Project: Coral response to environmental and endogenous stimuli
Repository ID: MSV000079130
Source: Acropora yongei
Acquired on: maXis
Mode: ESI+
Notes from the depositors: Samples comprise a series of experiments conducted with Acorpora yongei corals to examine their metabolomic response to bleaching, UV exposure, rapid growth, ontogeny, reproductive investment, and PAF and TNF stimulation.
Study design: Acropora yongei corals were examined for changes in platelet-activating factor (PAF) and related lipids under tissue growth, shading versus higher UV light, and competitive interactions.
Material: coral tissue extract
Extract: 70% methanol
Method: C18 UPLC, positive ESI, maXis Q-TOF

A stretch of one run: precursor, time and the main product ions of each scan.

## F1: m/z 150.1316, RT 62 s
**top (>50%)** 134.0951 135.1045
**mid (5-20%)** 107.0867 115.0513 120.0824 121.0862 134.9417 136.1071 136.9755 150.1293
**low (<5%)** 134.8549 135.1485

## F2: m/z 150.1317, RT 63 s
**top (>50%)** 120.0834 134.0956 135.1039
**high (20-50%)** 116.9310 136.1081
**mid (5-20%)** 94.0703 103.0397 107.0776 121.0884 123.1005 134.9404
**low (<5%)** 119.1516 134.9774

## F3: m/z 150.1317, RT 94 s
**top (>50%)** 134.0984 135.1048
**high (20-50%)** 93.0674
**mid (5-20%)** 116.9360 117.0580 119.9589 120.0829 121.0885 122.0650 133.0698 134.9423 136.1058 148.1075

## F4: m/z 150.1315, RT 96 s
**top (>50%)** 134.0967 135.1038
**mid (5-20%)** 88.9571 107.0701 108.0804 119.0603 119.0798 120.0800 121.0818 122.0934 134.9416 136.1075 148.1122
**low (<5%)** 104.0461

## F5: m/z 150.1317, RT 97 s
**top (>50%)** 135.1050
**high (20-50%)** 107.0743 134.0966 136.1085
**mid (5-20%)** 104.0543 106.0636 116.9296 118.0657 119.0710 120.0780 122.0979 127.0017 128.9875 132.0775

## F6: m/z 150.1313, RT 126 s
**top (>50%)** 135.1038
**high (20-50%)** 134.0974
**mid (5-20%)** 104.0075 106.0668 107.0825 115.0576 115.9645 118.0678 120.0809 121.0840 133.0880 136.1084 136.9730 146.0053

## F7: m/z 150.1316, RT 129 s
**top (>50%)** 135.1040
**high (20-50%)** 120.0798 134.0971
**mid (5-20%)** 91.0528 103.0557 103.9832 116.9272 117.9316 132.0820 133.0857 134.9449 136.1095 139.0210 148.1171

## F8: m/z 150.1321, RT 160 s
**top (>50%)** 135.1034
**high (20-50%)** 134.0967
**mid (5-20%)** 94.0781 107.0814 108.0796 116.9310 117.0666 120.0831 136.1029

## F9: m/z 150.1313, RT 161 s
**top (>50%)** 134.0968 135.1033
**high (20-50%)** 136.1065
**mid (5-20%)** 91.0510 103.0539 106.0656 107.0826 110.0958 116.9354 120.0803 122.1024 134.9425 144.0284 150.1292

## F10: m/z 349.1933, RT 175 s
**top (>50%)** 137.0290 154.0836 178.8740 205.0879 253.1001 272.8904 276.8994 288.0505 290.8472 291.1324 293.1154 311.2167 314.9105
**high (20-50%)** 261.9076

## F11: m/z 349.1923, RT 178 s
**top (>50%)** 63.0374 97.9921 101.9498 153.0552 231.9342 249.1484 263.0740 264.0505 266.9235 269.9134 299.2427 324.8767 339.8602 346.8705

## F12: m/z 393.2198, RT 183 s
**top (>50%)** 113.9991 149.0231 160.9973 185.0484 232.0401 243.0510 252.9226 275.9429 311.3358 338.0428 347.3782 354.8850 370.8710 374.1320

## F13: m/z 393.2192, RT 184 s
**top (>50%)** 106.0369 142.9270 209.0858 216.0434 217.9078 230.9320 238.0907 258.8887 273.9038 293.9094 294.8966 299.9487 349.8978 380.0023

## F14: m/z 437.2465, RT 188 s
**top (>50%)** 127.0401 234.0488 282.1068 295.2082 332.1271 332.9110 334.8711 345.8043 349.8611 365.9099 379.3011 399.2383 416.8696 435.2057

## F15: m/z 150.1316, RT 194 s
**top (>50%)** 135.1039
**high (20-50%)** 134.0963 150.1286
**mid (5-20%)** 91.0557 94.0656 104.0462 120.0819 121.0856 133.0909 136.1054 137.1130
**low (<5%)** 93.0597 110.9746 148.1052

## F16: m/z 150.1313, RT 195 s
**top (>50%)** 135.1047
**high (20-50%)** 134.0979
**mid (5-20%)** 120.0806 136.1062 150.1281
**low (<5%)** 91.0585 92.0487 118.0657 118.9908 121.0848 132.9940 135.1805 138.9507 138.9976

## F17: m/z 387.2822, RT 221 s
**top (>50%)** 178.1198 205.1313
**high (20-50%)** 258.9146
**mid (5-20%)** 111.0418 152.0352 176.9893 229.1212 231.8980 285.1129 289.0886 300.9077 310.9220 354.8968 355.9023

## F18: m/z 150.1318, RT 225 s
**top (>50%)** 135.1048
**high (20-50%)** 120.0805 134.0956 136.1082
**mid (5-20%)** 67.0577 94.0647 107.0744 117.0791 121.0865 132.0824 148.1141
**low (<5%)** 104.0626 105.0669 128.9562

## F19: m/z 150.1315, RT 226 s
**top (>50%)** 135.1048
**high (20-50%)** 134.0970
**mid (5-20%)** 95.0730 107.0714 116.9303 117.0689 118.0637 119.0931 120.0819 136.1091 150.1294
**low (<5%)** 119.0735 127.0557 134.9498

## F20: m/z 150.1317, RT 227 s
**top (>50%)** 135.1039
**high (20-50%)** 134.0970
**mid (5-20%)** 94.0646 103.0560 120.0832 133.0849 136.1095
**low (<5%)** 93.0579 106.0698 107.0683 107.0909 117.0607 118.0666 137.1084

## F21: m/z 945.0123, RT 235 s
**top (>50%)** 335.1554 709.7875 711.9838 796.9639 945.0090
**high (20-50%)** 363.1402 639.8425 703.6922 716.8936 731.7458 751.7401 757.3215 835.7408 859.7057

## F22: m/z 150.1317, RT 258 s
**top (>50%)** 134.0977 135.1038
**high (20-50%)** 150.1295
**mid (5-20%)** 91.0530 107.0744 117.0042 120.0796 134.9415 136.1086
**low (<5%)** 92.0584 94.0608 106.0677 118.0788 133.0745

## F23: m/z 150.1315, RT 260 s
**top (>50%)** 134.0968 135.1041
**high (20-50%)** 120.0818 136.1083
**mid (5-20%)** 105.0698 106.0656 107.0714 108.0766 118.0647 121.0819
**low (<5%)** 93.0682 101.9477 105.0555 133.1295

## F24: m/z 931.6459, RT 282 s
**top (>50%)** 430.2942 448.3075 466.3175
**high (20-50%)** 412.2856 431.2997 467.3191
**mid (5-20%)** 337.2532 413.2889 449.3090 468.3336 931.6353
**low (<5%)** 432.2968 815.8659 889.2817

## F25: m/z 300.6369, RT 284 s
**top (>50%)** 123.0787 123.1162 146.9330 154.0763 162.0675 203.9979 220.9150 225.1472 230.9260 238.1217 244.1324 244.7422 245.9392 253.1345

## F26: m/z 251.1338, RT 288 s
**top (>50%)** 121.0265 149.0582
**high (20-50%)** 98.9816 234.9440
**mid (5-20%)** 118.0030 127.9837 150.0642 153.9527 155.9171 190.9090 195.8823 202.9672 217.9490 245.1125

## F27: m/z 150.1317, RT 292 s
**top (>50%)** 135.1048
**high (20-50%)** 134.0970
**mid (5-20%)** 105.0546 106.0669 120.0800 136.1074
**low (<5%)** 94.0656 107.0853 108.0923 121.0848 132.0779 133.8333 134.9384 148.1137

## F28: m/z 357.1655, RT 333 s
**top (>50%)** 195.1019 276.1263 293.0531 311.0680
**high (20-50%)** 117.0409 131.0003 145.1052 147.0294 191.0398 195.2188 219.0581 267.1214 333.1773 348.1518

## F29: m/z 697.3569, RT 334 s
**top (>50%)** 107.9742 163.1155 300.9117 326.2198 327.2054 365.1487 376.8513 464.8256 483.7957 487.2688 531.5422 557.8386 637.3372 665.9680

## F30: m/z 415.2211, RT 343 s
**top (>50%)** 119.0858
**high (20-50%)** 120.0896 135.0827
**mid (5-20%)** 107.0856 111.0461 121.0909 135.1026 147.0513 198.9081 276.8900 278.9802 312.3734 325.3760 398.0663

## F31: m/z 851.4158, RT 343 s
**top (>50%)** 437.1969 438.1956
**high (20-50%)** 192.9442 237.1188 435.2350 481.7585
**mid (5-20%)** 107.9681 221.1489 241.1720 439.1915 447.2324 453.1694 461.7505 710.1157

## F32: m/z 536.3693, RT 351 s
**top (>50%)** 104.1065 534.2653
**high (20-50%)** 105.1122 178.1243 191.1018 282.0966 344.0116 350.1812 361.1553 361.2461 381.9022 387.2411 438.8958 534.3422

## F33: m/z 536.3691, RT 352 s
**top (>50%)** 99.0471 104.1079 517.3190
**high (20-50%)** 105.1087 169.0502 171.1006 178.1111 252.1546 387.2883 394.2002 394.3899 433.4803 456.0164 479.2325

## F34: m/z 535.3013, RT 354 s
**top (>50%)** 178.1031 183.0020 237.1461 269.1458 276.1274 297.0094 303.1527 335.6507 348.1916 505.2544 515.0806 533.2714
**high (20-50%)** 147.1212 286.8563

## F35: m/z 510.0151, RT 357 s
**top (>50%)** 223.0916 225.1623 237.0513 251.0813 313.1370 320.2057 326.1662 352.8745 438.3376 443.2932 446.8704 447.2365 507.2295 507.2654

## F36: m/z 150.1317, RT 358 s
**top (>50%)** 134.0968 135.1040
**mid (5-20%)** 107.0727 120.0807 121.0855 122.0937 136.1086 150.1277
**low (<5%)** 91.0530 92.0503 106.0674 108.0827 120.1182 148.1151

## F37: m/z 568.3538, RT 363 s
**top (>50%)** 184.0747
**mid (5-20%)** 91.0512 93.0695 124.9960 147.1189 172.0365 211.0939 238.1066 267.1224 374.7916 403.2809 409.3141 414.2977 533.2281

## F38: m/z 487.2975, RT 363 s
**top (>50%)** 139.1128 180.8974 187.0245 189.1261 213.1080 225.0785 307.8940 313.0276 373.2247 389.2292 389.8773 425.1957 431.2909 457.8156

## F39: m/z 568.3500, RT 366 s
**top (>50%)** 184.0733
**high (20-50%)** 104.1080
**mid (5-20%)** 185.0784 258.1045 393.1967 550.3326 551.3398
**low (<5%)** 158.9661 186.0735 303.1541 313.1471 323.1660 492.2585 508.2557

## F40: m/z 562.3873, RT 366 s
**top (>50%)** 104.1073
**high (20-50%)** 132.1022
**mid (5-20%)** 105.1103 160.9849 178.1089 277.1745 291.1665 334.1865 386.9435 396.3326 459.3028 469.3202 471.3271 504.3019

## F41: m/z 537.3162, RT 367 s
**top (>50%)** 107.9688 110.1105 121.1039 137.0595 181.0848 207.1366 239.0931 241.1037 268.1248 279.1261 288.1115 337.8821 351.0270 446.2728

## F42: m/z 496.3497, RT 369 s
**top (>50%)** 184.0722
**mid (5-20%)** 109.1021 151.1507 187.1471 193.0767 193.9737 249.1895 279.1615 298.9401 313.2750 314.2930 373.8056 406.8694 436.3231

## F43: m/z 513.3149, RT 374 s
**top (>50%)** 246.1605 295.1597 309.9048 323.1390 356.9388 405.2646 445.2638 454.2824 455.3145
**high (20-50%)** 310.8935 345.1378 359.1945 361.8889 417.8283

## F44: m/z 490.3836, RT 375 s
**top (>50%)** 104.1080 132.1011
**high (20-50%)** 178.1076
**mid (5-20%)** 107.9700 123.1174 145.1076 179.1110 219.2096 232.9264 234.1258 289.2136 316.9302 379.0839 426.8672

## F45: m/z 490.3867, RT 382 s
**top (>50%)** 104.1082
**high (20-50%)** 132.1044
**mid (5-20%)** 104.0506 105.1082 151.1461 204.0324 220.9390 293.1366 313.2747 341.2935 381.3470 399.3144 414.2737 472.3440

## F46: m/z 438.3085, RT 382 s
**top (>50%)** 266.2848 267.2929
**high (20-50%)** 155.0110 284.2946 364.2570 378.2287
**mid (5-20%)** 107.0458 286.3144 289.1433 332.8788 343.3407 387.1568 420.2985 436.2614

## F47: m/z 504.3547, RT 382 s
**top (>50%)** 445.2716
**high (20-50%)** 446.2745
**mid (5-20%)** 104.1046 105.1109 121.1042 149.1343 180.1090 314.8548 315.2009 334.1363 415.2870 429.2648 437.1764 441.3014

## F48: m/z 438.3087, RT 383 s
**top (>50%)** 266.2850
**high (20-50%)** 284.2969
**mid (5-20%)** 142.0247 161.1065 169.1152 238.1068 245.0727 267.2822 304.2006 314.2053 318.1155 323.8094 355.1787 417.1872

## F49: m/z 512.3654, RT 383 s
**top (>50%)** 453.2846
**mid (5-20%)** 95.0828 154.9300 218.9497 235.1404 252.1201 279.1566 325.1250 373.1600 409.2621 454.2808 455.2839 483.1752 501.1393

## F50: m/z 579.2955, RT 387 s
**top (>50%)** 353.2704
**high (20-50%)** 351.1803 354.2687
**mid (5-20%)** 123.0478 199.1524 213.1053 230.9938 237.1065 309.1807 355.2834 365.1454 395.2924 576.4042 577.3682

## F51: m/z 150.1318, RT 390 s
**top (>50%)** 134.0971 135.1041
**mid (5-20%)** 120.0808 136.1083 150.1278
**low (<5%)** 92.0527 93.0708 102.9954 106.0650 107.0717 119.0774 122.0941 137.1225 148.1105

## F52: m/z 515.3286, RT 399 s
**top (>50%)** 104.1073 122.0718 173.0063 181.0769 214.9133 266.9922 327.1770 383.9236 386.8382 387.2219 419.1850 443.2304 495.1866 513.2488

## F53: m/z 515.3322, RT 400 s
**top (>50%)** 149.1316 214.1174 252.8914 266.1473 267.1222 334.1685 367.2549 398.8049 424.8307 513.2711
**high (20-50%)** 131.0847 256.9554 429.2517 468.2776

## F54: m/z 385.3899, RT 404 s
**top (>50%)** 324.3270
**high (20-50%)** 325.3335 326.3321
**mid (5-20%)** 107.0830 109.1030 111.1155 123.0414 193.8799 203.1012 267.2659 270.0778 284.9658 285.9140 343.1161

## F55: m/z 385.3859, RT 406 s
**top (>50%)** 324.3284
**high (20-50%)** 325.3312
**mid (5-20%)** 163.0267 171.1189 218.8994 223.1778 239.2441 247.1893 267.0963 279.9383 283.2715 294.8801 302.2561 367.9457

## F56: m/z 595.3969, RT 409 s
**top (>50%)** 186.0844 223.0889 223.8892 270.3180 323.1580 408.8555 427.7981 431.8746 441.9204 443.8092 451.2188 512.2039 527.0563 536.4180

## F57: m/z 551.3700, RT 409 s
**top (>50%)** 111.1154 209.0490 232.9239 235.1068 280.1950 282.9534 348.0734 361.3186 363.2914 377.2578 396.8367 473.3523 498.5186 524.4005

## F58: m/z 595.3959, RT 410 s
**top (>50%)** 178.0978 205.0766 251.0843 278.1429 305.1276 346.9746 349.2657 369.1949 405.2171 426.2223 482.8551 492.9259 519.3350 593.3804

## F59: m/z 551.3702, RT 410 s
**top (>50%)** 137.0572 144.9351 148.9834 162.9453 249.1047 251.0780 262.9911 263.1912 270.3200 297.0951 388.2444 391.3563 489.2724 532.3594

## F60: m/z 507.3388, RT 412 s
**top (>50%)** 507.3323
**mid (5-20%)** 108.0550 137.0970 189.1427 220.1143 222.9015 286.8802 326.9036 368.1748 371.1621 447.2788 462.1913 505.2995 505.3714

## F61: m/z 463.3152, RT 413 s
**top (>50%)** 131.0075 156.0717 156.0891 193.1159 208.8937 248.8917 283.8615 291.1877 311.0421 320.2276 337.1591 377.9077 405.2971 419.1857

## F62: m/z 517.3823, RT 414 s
**top (>50%)** 105.1109 117.0885 123.1186 140.1407 158.9615 197.0880 214.9193 319.1715 347.2682 357.1731 428.8237 433.8372 475.3678 514.8151

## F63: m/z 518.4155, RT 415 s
**top (>50%)** 518.4078
**high (20-50%)** 104.1069
**mid (5-20%)** 132.0999 177.9733 178.0211 348.2368 358.2044 364.3019 382.1791 388.8649 424.8437 428.8401 433.8331 460.3963

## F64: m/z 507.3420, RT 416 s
**top (>50%)** 136.1155 143.0845 177.0903 223.0918 274.8606 311.1894 318.8542 336.8885 344.8802 347.2385 364.8643 376.8444 386.9403 505.2956

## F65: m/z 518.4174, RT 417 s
**top (>50%)** 104.1082 132.1007 252.1485 391.2387
**high (20-50%)** 140.0747 222.9907 235.0975 251.0972 277.1418 311.1822 386.8149 461.2932 466.8408 516.3874

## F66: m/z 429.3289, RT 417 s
**top (>50%)** 105.0354 107.9619 135.1119 169.0944 191.1791 207.0939 221.1075 231.0899 233.0423 265.0092 311.2920 312.3069 333.9724 348.9166

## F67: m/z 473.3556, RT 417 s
**top (>50%)** 172.8415 211.1836 224.9129 236.1025 247.2020 284.9520 289.1634 309.8846 317.2002 331.2358 357.8503 405.1455 407.1830 457.2713

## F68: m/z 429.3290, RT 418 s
**top (>50%)** 311.2944
**high (20-50%)** 158.9690 163.1517 192.0910 197.1356 221.0810 223.0740 276.8869 288.1019 312.2964 315.1957 317.8741 333.1838 341.2354

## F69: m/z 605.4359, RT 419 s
**top (>50%)** 265.1519 294.9077 303.9819 322.1356 330.9173 337.2137 350.8935 394.8806 416.0335 441.8701 455.7365 476.8529 520.5475 542.7838

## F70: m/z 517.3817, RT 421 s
**top (>50%)** 123.1139 133.0882 209.1578 214.0852 215.0910 235.0696 266.1146 269.0771 274.2532 284.9044 293.0508 301.1737 379.2735 505.3525

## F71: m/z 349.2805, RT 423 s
**top (>50%)** 179.1438
**high (20-50%)** 123.0796
**mid (5-20%)** 95.0807 112.0865 121.0142 133.0998 180.1476 193.1181 205.1649 215.1845 238.8962 289.2104 307.8940 319.8850

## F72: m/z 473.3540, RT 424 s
**top (>50%)** 140.9592 175.0250 195.1035 231.9708 236.1298 253.1383 291.2345 310.9326 347.2787 359.1725 417.2434 420.7876 428.1803 435.3051

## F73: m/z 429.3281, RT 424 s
**top (>50%)** 152.0573 154.9868 158.9602 183.0613 222.9102 226.9545 273.0682 293.1668 303.1805 312.9291 335.2134 360.1953 361.2007 411.4303

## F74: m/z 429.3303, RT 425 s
**top (>50%)** 137.1271 173.0794 303.0833 303.8946 305.2039 311.2975 314.8965 317.1749 336.8951 343.8491 363.2421 410.4659 427.2910 427.3363

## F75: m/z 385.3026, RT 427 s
**top (>50%)** 137.0269 186.9918 247.1672 248.0751 259.0619 275.0845 275.1637 279.1494 284.3338 324.3259 326.3420 327.2126 345.1604 383.1788

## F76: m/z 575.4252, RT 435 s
**top (>50%)** 107.9702 135.0795 175.0357 197.0711 304.8463 340.0590 349.2139 350.1793 371.1518 379.2586 403.2849 405.2375 435.8206 441.2969

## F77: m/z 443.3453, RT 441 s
**top (>50%)** 123.0789 150.1226 235.1068 253.1419 270.9844 293.1776 304.8813 309.1670 315.1197 331.1165 357.1055
**high (20-50%)** 159.0320 242.9185 409.2661

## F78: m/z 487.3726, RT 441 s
**top (>50%)** 99.0433 135.0010 239.0936 277.1453 291.1841 337.8755 339.2560 367.1914 369.1975 376.0490 417.8338 427.7076 452.9538 469.3772

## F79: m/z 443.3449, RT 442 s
**top (>50%)** 123.0391 129.9708 155.0167 197.0712 241.0887 261.1293 287.1230 316.0954 356.8421 362.8674 372.8871 375.1771 379.3712 441.2720

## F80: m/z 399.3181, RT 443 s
**top (>50%)** 113.0940 124.0344 149.1317 189.0168 198.0894 238.0851 259.9051 262.8817 283.2647 311.3015 397.0109 397.1696
**high (20-50%)** 316.1625 339.2265

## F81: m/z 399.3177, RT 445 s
**top (>50%)** 113.0939 123.1163 171.0006 182.9268 209.0775 211.0187 227.1016 233.0938 274.1317 284.9015 287.1277 329.8896 333.2743 342.8906

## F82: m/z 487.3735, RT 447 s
**top (>50%)** 123.0413 138.1032 153.0925 240.9249 251.1635 273.0555 279.0934 280.8316 283.1074 296.8967 316.1803 419.1079 443.2224
**high (20-50%)** 367.1868

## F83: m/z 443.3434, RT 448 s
**top (>50%)** 165.0889 167.1023 220.9447 237.1279 253.7468 275.2399 341.2196 349.8054 359.2482 360.2674 371.0981 381.1484 401.1537 440.3901

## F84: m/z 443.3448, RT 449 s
**top (>50%)** 107.0910 123.1140 158.9637 187.0055 205.0482 235.1278 240.9154 267.1059 303.1701 313.1545 338.8671 362.8442 399.2303 400.2131

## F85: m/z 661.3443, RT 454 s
**top (>50%)** 653.3489
**high (20-50%)** 162.0499 226.9547 277.2113 628.0670 654.3726
**mid (5-20%)** 270.9874 307.1963 362.9278 441.8071 567.2749 599.3458 618.8492 658.9717

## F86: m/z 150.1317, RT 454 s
**top (>50%)** 134.0971 135.1047
**mid (5-20%)** 120.0810 136.1077 150.1278
**low (<5%)** 91.0551 93.0703 106.0651 107.0719 108.0821 118.0655 119.0693 121.0837 122.0948

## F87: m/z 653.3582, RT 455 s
**top (>50%)** 575.3121 593.3314 635.3324
**high (20-50%)** 123.0392 175.0754 463.2320 515.3392 530.2917 531.3293 549.3412 561.2823 576.3167 594.3291 599.2881

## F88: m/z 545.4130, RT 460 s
**top (>50%)** 123.0436 175.0306 223.0889 237.1068 249.1523 323.1795 324.8907 343.1712 351.1844 373.1717 379.8755 481.2612 487.3841 543.4055

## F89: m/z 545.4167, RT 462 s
**top (>50%)** 135.0056 148.9399 194.9343 255.1216 278.9107 293.2492 298.9028 304.8918 336.8740 341.2384 349.1511 359.1808 426.8562 529.2381

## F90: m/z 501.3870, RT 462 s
**top (>50%)** 158.9640 193.1573 205.0827 295.0480 336.1840 499.2967 499.7549
**high (20-50%)** 164.0858 181.0825 191.0609 194.9343 226.9489 286.8872 391.2508

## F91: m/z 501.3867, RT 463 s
**top (>50%)** 124.1231 158.9675 226.9557 226.9966 269.1298 289.1363 296.1528 296.9102 297.8643 341.9406 367.2056 371.7924 405.1855 499.7676
